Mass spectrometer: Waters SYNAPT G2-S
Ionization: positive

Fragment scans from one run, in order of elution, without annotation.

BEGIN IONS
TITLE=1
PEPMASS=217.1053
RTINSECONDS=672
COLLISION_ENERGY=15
107.078 61
122.060 89
122.082 36
122.097 100
148.102 50
152.907 36
158.085 93
160.104 57
161.086 41
163.097 59
163.126 52
171.075 36
171.091 48
186.096 52
188.109 45
193.142 61
202.160 43
204.112 55
END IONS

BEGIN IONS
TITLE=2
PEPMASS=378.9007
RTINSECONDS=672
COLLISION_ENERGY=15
160.932 100
176.111 91
189.106 86
211.135 100
213.107 68
337.718 95
END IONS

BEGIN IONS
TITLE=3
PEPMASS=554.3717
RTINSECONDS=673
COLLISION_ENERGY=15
104.994 60
158.967 37
196.936 49
198.870 49
282.834 35
284.836 33
284.913 53
296.817 58
308.879 37
370.743 100
453.653 42
468.439 42
477.259 70
482.148 51
512.305 42
554.365 77
END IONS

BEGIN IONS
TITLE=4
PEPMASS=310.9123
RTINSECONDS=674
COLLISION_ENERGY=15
144.068 97
165.132 79
178.117 69
180.082 93
200.133 52
213.111 83
221.025 48
275.711 100
290.296 97
END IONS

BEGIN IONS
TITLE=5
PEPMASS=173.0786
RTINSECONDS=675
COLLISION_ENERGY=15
106.065 47
108.003 66
108.097 68
109.070 53
112.925 32
115.054 30
117.056 79
118.066 45
119.064 100
119.086 64
120.014 55
120.083 53
121.985 53
127.842 34
131.063 32
131.072 34
132.065 44
132.886 77
133.056 40
136.101 62
141.816 40
145.087 70
154.814 49
155.817 55
155.894 43
157.138 81
160.070 94
161.815 38
162.095 34
166.858 45
END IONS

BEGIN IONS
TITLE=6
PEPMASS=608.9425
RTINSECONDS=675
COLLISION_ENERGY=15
136.963 31
164.056 25
173.153 37
203.237 32
247.199 28
266.180 40
266.874 43
268.999 40
269.225 25
281.050 39
281.056 37
283.053 25
294.822 45
296.740 37
302.219 35
339.039 44
357.143 52
371.442 41
378.965 35
410.018 100
410.749 37
428.761 31
429.276 41
439.919 36
441.809 44
453.293 41
496.159 31
500.303 32
501.593 32
510.752 40
520.347 48
526.956 40
532.752 28
544.386 37
578.918 61
581.267 48
END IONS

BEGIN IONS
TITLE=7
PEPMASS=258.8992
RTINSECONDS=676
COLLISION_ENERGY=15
139.049 36
142.081 100
145.074 40
157.048 38
160.085 51
162.129 40
169.171 27
171.084 25
199.099 27
213.102 60
221.095 40
245.142 38
246.145 35
END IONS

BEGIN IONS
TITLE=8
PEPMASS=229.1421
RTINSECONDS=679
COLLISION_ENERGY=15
100.926 52
104.125 57
112.936 43
114.922 44
120.067 48
124.088 76
125.036 62
126.908 95
131.071 43
132.888 71
135.883 48
145.986 60
147.106 74
148.034 55
152.803 52
156.999 76
158.069 52
163.042 52
167.984 45
168.815 62
172.076 47
172.113 67
176.157 50
181.962 67
190.113 88
190.133 52
192.769 98
194.888 76
206.908 52
207.106 64
211.096 100
212.209 57
213.117 83
217.953 69
221.865 50
229.142 76
END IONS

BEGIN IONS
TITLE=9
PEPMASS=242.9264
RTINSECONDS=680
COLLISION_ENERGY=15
118.062 23
124.086 21
129.069 32
135.076 25
156.956 30
158.098 44
165.059 27
169.080 25
170.066 28
173.110 25
176.026 39
188.099 20
198.130 100
203.135 34
204.110 39
211.088 27
214.079 44
216.134 24
END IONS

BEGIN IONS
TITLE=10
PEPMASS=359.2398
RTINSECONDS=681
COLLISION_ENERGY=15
119.084 11
120.091 10
158.967 8
162.125 6
184.888 9
190.107 7
199.075 7
229.142 18
243.207 5
247.226 7
255.155 9
262.130 6
268.303 18
275.163 5
280.146 7
290.107 10
294.729 11
318.158 5
335.149 8
338.035 8
359.242 100
END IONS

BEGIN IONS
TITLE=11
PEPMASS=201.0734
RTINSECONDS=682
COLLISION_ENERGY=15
121.075 100
123.076 52
147.079 55
157.085 79
159.089 50
161.096 50
163.113 47
170.189 74
174.099 37
180.006 47
180.039 47
187.101 79
END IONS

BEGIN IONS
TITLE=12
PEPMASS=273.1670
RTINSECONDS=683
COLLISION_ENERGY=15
102.910 14
105.029 26
110.103 45
111.875 19
122.067 13
129.097 14
129.121 15
130.066 15
130.942 13
138.918 19
140.876 32
145.003 25
148.088 14
150.072 13
165.822 31
168.959 20
169.086 48
172.044 13
173.073 16
182.867 18
184.073 30
190.168 13
201.048 33
203.199 16
207.949 15
211.018 21
211.060 13
214.155 22
223.186 26
224.864 30
233.152 14
236.147 13
253.845 17
267.327 18
268.239 29
273.166 100
END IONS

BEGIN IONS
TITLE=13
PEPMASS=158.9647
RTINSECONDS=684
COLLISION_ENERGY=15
117.045 100
121.075 65
132.080 83
145.080 70
146.075 66
146.082 95
END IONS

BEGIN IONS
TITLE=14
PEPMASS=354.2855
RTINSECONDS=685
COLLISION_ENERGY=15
103.077 28
137.095 33
182.062 100
186.099 26
245.081 31
247.936 35
310.252 30
312.176 48
315.192 41
321.329 33
334.378 28
337.321 35
END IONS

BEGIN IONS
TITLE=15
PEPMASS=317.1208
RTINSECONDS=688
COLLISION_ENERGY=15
148.077 18
162.103 15
168.066 25
174.015 22
197.136 27
205.113 24
222.090 31
233.117 12
234.860 26
236.147 43
266.775 43
276.154 18
280.105 19
317.119 100
END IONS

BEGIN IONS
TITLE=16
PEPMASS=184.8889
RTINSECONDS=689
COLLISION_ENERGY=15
109.078 32
131.200 49
143.075 100
144.390 40
END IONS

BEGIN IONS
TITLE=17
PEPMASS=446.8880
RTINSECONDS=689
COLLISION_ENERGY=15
106.950 100
165.090 80
174.941 38
259.084 60
309.079 35
319.219 58
428.221 58
END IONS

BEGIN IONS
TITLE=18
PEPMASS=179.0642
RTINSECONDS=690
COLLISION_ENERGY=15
108.003 29
109.011 30
110.017 31
120.079 38
123.068 29
135.014 100
135.094 36
136.025 42
137.025 48
138.019 26
138.102 24
163.114 27
164.042 71
179.065 58
END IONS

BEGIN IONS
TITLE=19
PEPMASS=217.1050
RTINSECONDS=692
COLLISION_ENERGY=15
103.024 25
115.056 100
117.066 49
131.074 53
134.070 44
135.116 36
145.087 35
146.085 29
148.085 66
149.114 25
158.073 38
161.107 53
162.094 29
166.825 25
173.101 44
182.085 27
190.130 25
196.797 24
201.111 54
217.105 76
END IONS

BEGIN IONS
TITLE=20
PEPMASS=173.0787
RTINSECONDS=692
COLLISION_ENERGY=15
105.070 50
106.063 32
107.063 100
115.051 38
127.054 36
129.071 44
144.076 36
149.872 66
159.076 46
170.095 48
END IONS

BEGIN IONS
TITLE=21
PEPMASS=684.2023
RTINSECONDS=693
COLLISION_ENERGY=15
131.125 6
147.066 16
148.067 6
149.047 6
194.967 7
207.033 40
221.085 62
223.081 6
224.091 9
225.043 9
267.000 52
281.053 32
282.053 9
324.984 5
324.991 11
341.018 100
342.024 11
343.014 36
343.028 6
355.069 29
355.078 10
355.094 6
356.067 8
356.076 14
357.065 10
357.073 6
394.327 6
400.987 6
429.090 84
430.081 15
430.092 19
430.844 6
500.404 8
521.302 6
605.424 6
684.197 23
END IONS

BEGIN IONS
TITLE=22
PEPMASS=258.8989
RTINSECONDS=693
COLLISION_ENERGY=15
119.059 39
121.073 100
136.100 88
150.105 51
173.089 56
180.150 63
203.096 78
203.124 39
240.136 37
243.163 37
247.114 54
END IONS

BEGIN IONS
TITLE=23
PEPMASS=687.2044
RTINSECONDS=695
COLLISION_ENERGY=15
149.859 12
207.033 39
208.034 16
221.084 61
221.091 18
222.085 19
223.088 14
283.047 29
284.051 17
289.313 12
301.092 14
314.944 16
341.014 42
342.017 55
343.013 100
356.072 42
357.065 52
402.682 16
402.979 15
426.131 12
429.094 17
431.090 17
431.098 26
432.082 14
452.810 13
476.177 14
495.332 19
497.078 23
534.270 24
579.224 12
583.756 17
605.496 13
626.803 15
647.131 13
663.446 16
664.844 15
END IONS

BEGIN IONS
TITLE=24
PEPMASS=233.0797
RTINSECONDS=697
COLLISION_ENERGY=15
103.053 29
107.068 100
109.075 39
117.059 67
122.060 71
132.080 65
134.097 31
135.094 35
146.085 59
149.109 78
161.109 31
170.991 39
176.116 35
179.153 29
186.088 43
192.116 39
193.144 27
220.112 39
END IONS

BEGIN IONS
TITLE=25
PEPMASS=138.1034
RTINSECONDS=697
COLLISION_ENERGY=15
119.085 100
END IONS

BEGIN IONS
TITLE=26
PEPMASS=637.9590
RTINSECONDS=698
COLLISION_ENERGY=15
144.930 51
157.124 41
180.003 64
224.026 42
232.816 76
232.896 100
253.216 33
311.217 89
311.302 42
329.222 36
368.784 33
436.859 42
445.968 76
457.885 47
509.487 91
556.767 42
564.814 49
588.059 49
614.842 36
621.415 73
END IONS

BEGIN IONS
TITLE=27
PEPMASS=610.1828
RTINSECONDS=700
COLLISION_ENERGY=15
147.065 9
148.065 6
149.047 6
149.062 4
150.045 6
190.999 6
207.031 5
221.085 39
222.086 18
266.992 11
267.000 67
267.999 16
268.978 4
268.997 10
281.049 33
281.056 18
282.055 14
285.014 4
287.151 5
289.924 5
326.968 9
343.011 4
355.070 100
356.071 45
357.065 5
357.073 9
400.986 23
401.981 17
402.982 12
415.035 9
439.903 4
481.916 5
489.055 4
577.134 5
578.304 4
610.184 5
END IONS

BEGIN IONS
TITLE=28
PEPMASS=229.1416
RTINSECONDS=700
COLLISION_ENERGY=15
121.044 54
123.079 46
131.062 28
132.083 42
144.088 58
145.076 34
148.086 30
173.095 36
174.068 46
174.132 82
187.087 28
189.127 40
191.134 46
201.961 66
212.111 44
214.102 100
214.115 36
229.139 50
END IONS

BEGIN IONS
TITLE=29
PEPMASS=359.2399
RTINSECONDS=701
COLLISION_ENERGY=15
109.103 14
117.072 6
162.885 4
165.016 6
172.087 5
185.016 6
224.030 6
226.124 8
256.097 4
278.117 7
331.970 6
355.369 4
359.240 100
END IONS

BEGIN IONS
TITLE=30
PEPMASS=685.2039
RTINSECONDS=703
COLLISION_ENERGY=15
147.065 45
149.063 37
207.033 51
216.949 50
221.083 51
222.083 29
223.080 37
255.714 26
267.001 32
301.962 32
310.163 26
324.988 49
325.297 26
341.016 70
341.022 97
342.014 29
342.023 36
343.020 34
355.072 80
357.067 30
357.155 29
357.667 35
361.811 37
384.945 39
429.088 100
432.087 33
439.875 34
441.323 25
460.793 28
468.908 27
532.552 25
592.172 34
619.623 28
647.090 30
657.746 40
685.204 37
END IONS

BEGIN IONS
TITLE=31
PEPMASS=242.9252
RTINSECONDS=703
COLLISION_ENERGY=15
116.999 47
121.077 47
135.092 75
146.071 84
148.086 47
158.098 78
162.103 81
178.079 71
185.085 84
197.120 59
226.085 50
227.217 50
228.117 100
END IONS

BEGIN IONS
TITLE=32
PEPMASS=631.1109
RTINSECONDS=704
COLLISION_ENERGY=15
106.953 13
137.044 11
174.940 23
198.146 10
219.197 15
226.955 13
232.810 29
265.049 11
266.128 13
284.826 15
312.299 11
317.170 15
319.807 39
320.696 26
337.071 27
344.832 12
358.748 14
360.787 32
408.862 20
439.910 15
467.404 13
491.365 13
498.147 18
500.976 31
510.230 13
531.542 13
552.478 16
563.474 23
585.146 15
587.537 14
588.580 19
591.470 13
601.032 17
620.046 25
629.552 13
631.119 100
END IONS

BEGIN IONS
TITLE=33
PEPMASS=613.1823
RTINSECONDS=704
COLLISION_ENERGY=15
147.065 27
149.044 16
149.055 19
202.859 16
216.836 32
221.081 35
222.089 31
223.080 23
227.960 17
250.970 19
266.992 15
267.002 100
267.009 23
267.997 69
268.995 40
269.997 33
273.805 14
281.053 96
282.048 17
282.057 20
283.043 19
283.052 27
284.821 14
288.247 22
326.973 17
328.970 17
355.066 22
356.070 54
357.070 69
358.057 17
358.068 73
361.022 15
402.976 22
402.987 32
417.033 15
449.186 15
END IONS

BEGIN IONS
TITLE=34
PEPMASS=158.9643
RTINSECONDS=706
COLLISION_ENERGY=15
118.064 29
119.063 42
122.072 38
140.148 77
147.082 83
157.089 100
END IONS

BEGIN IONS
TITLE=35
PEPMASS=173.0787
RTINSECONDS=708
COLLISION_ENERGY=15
130.849 93
132.083 97
133.056 72
133.062 100
144.079 93
145.086 55
145.992 54
155.858 79
END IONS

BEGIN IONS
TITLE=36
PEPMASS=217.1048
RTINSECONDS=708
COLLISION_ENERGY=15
105.106 42
107.059 44
107.073 97
134.076 67
135.094 53
136.020 100
136.089 89
145.859 50
159.094 67
161.093 69
161.110 78
176.053 47
176.107 44
196.921 58
202.123 81
204.080 47
END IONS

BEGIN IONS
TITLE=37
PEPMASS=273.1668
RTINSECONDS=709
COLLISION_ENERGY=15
118.020 45
120.081 36
133.067 70
160.096 48
185.121 43
186.128 89
188.118 36
191.118 48
199.129 43
200.117 34
201.049 68
213.115 55
233.079 43
234.114 59
256.094 36
273.167 100
END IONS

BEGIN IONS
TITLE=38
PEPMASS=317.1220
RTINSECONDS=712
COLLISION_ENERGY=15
120.079 49
135.117 42
152.964 27
184.889 36
199.134 55
228.081 44
228.211 63
241.162 59
257.223 44
264.150 30
270.114 29
287.799 40
303.137 29
317.119 100
END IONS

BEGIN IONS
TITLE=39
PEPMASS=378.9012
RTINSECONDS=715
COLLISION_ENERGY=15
182.900 50
184.892 47
269.060 88
279.094 47
315.155 100
337.208 50
END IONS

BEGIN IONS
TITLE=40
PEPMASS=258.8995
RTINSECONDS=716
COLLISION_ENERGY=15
103.054 30
110.099 59
128.061 30
134.093 33
148.086 78
157.087 74
158.070 35
163.128 72
168.072 100
174.106 65
182.073 41
201.113 33
204.054 61
END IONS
